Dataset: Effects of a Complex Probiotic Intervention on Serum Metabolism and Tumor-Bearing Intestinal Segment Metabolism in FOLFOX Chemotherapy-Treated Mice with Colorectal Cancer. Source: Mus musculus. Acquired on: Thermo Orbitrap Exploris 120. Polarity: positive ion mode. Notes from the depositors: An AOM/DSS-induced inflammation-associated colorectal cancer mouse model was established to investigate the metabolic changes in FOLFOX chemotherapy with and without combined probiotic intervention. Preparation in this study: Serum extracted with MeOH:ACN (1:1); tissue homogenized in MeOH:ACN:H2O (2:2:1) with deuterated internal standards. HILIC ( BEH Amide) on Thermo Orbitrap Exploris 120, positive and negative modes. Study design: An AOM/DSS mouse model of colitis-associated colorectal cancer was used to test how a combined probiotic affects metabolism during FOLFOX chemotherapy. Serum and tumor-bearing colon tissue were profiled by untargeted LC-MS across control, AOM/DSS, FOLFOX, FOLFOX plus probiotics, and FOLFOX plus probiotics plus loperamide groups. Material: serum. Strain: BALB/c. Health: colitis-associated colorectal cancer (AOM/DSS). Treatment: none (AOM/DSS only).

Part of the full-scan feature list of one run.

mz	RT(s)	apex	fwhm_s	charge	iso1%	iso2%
932.444	201	2.3e6	5	-	-	-
891.443	201	2.2e6	4	2	129	-
1025.927	201	2.2e6	3	-	-	-
1066.928	201	2.1e6	3	-	-	-
1014.448	201	1.6e6	3	-	-	-
868.960	201	1.6e6	3	-	-	-
1055.450	201	1.6e6	3	-	-	-
944.426	201	1.3e6	3	-	-	-
1026.428	201	1.2e6	3	-	-	-
824.969	201	1.2e6	7	-	-	-
1148.927	201	1.1e6	5	-	-	-
1108.432	201	1.1e6	5	-	-	-
1178.454	201	8.7e5	5	-	-	-
1096.954	201	7.9e5	5	-	-	-
344.984	201	5.6e5	7	-	-	-
469.447	201	5.2e5	3	-	-	-
79.440	201	4.9e5	5	-	-	-
144.985	202	2.9e6	9	-	-	-
540.947	202	2.9e6	5	1	19	-
996.906	202	2.8e6	3	-	-	-
1078.910	202	2.7e6	3	-	-	-
791.898	202	2.7e6	3	-	-	-
873.901	202	2.5e6	3	1	27	-
510.449	202	2.5e6	3	-	-	-
955.905	202	2.2e6	3	-	-	-
727.437	202	2.1e6	3	-	-	-
645.434	202	2.0e6	3	-	-	-
862.422	202	1.9e6	3	-	-	-
780.419	202	1.9e6	3	-	-	-
821.420	202	1.8e6	3	-	-	-
686.436	202	1.8e6	3	-	-	-
739.418	202	1.7e6	3	-	-	-
1160.912	202	1.7e6	3	-	-	-
458.945	202	1.7e6	5	-	-	-
903.424	202	1.6e6	3	-	-	-
974.923	202	1.6e6	4	-	-	-
604.433	202	1.5e6	3	-	-	-
698.416	202	1.4e6	3	-	-	-
563.431	202	1.3e6	3	-	-	-
1037.907	202	1.3e6	3	-	-	-
657.415	202	1.3e6	3	-	-	-
952.942	202	1.2e6	4	-	-	-
870.938	202	1.1e6	4	-	-	-
766.928	202	1.1e6	4	-	-	-
892.917	202	1.1e6	7	-	-	-
71.659	202	1.0e6	5	-	-	-
522.429	202	1.0e6	7	-	-	-
80.771	202	9.1e5	7	-	-	-
616.413	202	7.8e5	3	-	-	-
518.965	202	6.9e5	4	-	-	-
916.881	202	4.9e5	3	-	-	-
810.915	203	2.8e6	4	1	18	-
709.895	203	2.6e6	3	1	20	-
627.892	203	2.6e6	3	-	-	-
646.911	203	2.5e6	4	-	-	-
462.031	203	2.4e6	2	-	-	-
684.925	203	2.1e6	4	-	-	-
844.880	203	2.1e6	3	-	-	-
544.034	203	2.0e6	2	-	-	-
774.858	203	1.7e6	3	-	-	-
885.882	203	1.7e6	3	-	-	-
721.876	203	1.6e6	2	-	-	-
856.861	203	1.5e6	3	-	-	-
762.877	203	1.5e6	3	-	-	-
210.956	203	1.5e6	6	-	-	-
1020.868	203	1.4e6	3	-	-	-
598.871	203	1.4e6	3	-	-	-
380.027	203	1.4e6	3	-	-	-
639.873	203	1.4e6	3	-	-	-
938.864	203	1.3e6	3	-	-	-
733.856	203	1.3e6	3	-	-	-
624.929	203	1.2e6	3	-	-	-
803.879	203	1.2e6	3	-	-	-
376.942	203	1.1e6	9	-	-	-
812.895	203	1.1e6	4	-	-	-
706.931	203	1.1e6	4	-	-	-
564.909	203	1.1e6	4	-	-	-
730.893	203	1.0e6	4	-	-	-
788.934	203	1.0e6	3	-	-	-
834.878	203	9.9e5	3	-	-	-
575.412	203	8.9e5	3	-	-	-
481.428	203	8.4e5	3	-	-	-
976.903	203	7.4e5	3	-	-	-
710.397	203	7.4e5	3	2	71	-
792.892	203	7.4e5	2	-	-	-
534.410	203	6.3e5	3	-	-	-
542.927	203	6.0e5	4	-	-	-
790.887	203	5.7e5	3	-	-	-
321.986	203	2.5e6	3	-	-	-
545.889	203	2.3e6	3	-	-	-
692.855	203	1.8e6	3	-	-	-
610.852	203	1.6e6	5	-	-	-
216.022	203	1.4e6	3	-	-	-
403.988	203	1.4e6	3	-	-	-
663.835	203	1.3e6	2	-	-	-
557.870	203	1.2e6	3	-	-	-
463.886	203	1.2e6	3	-	-	-
651.853	203	1.2e6	3	-	-	-
626.883	203	1.1e6	4	-	-	-
451.906	203	1.1e6	3	-	-	-
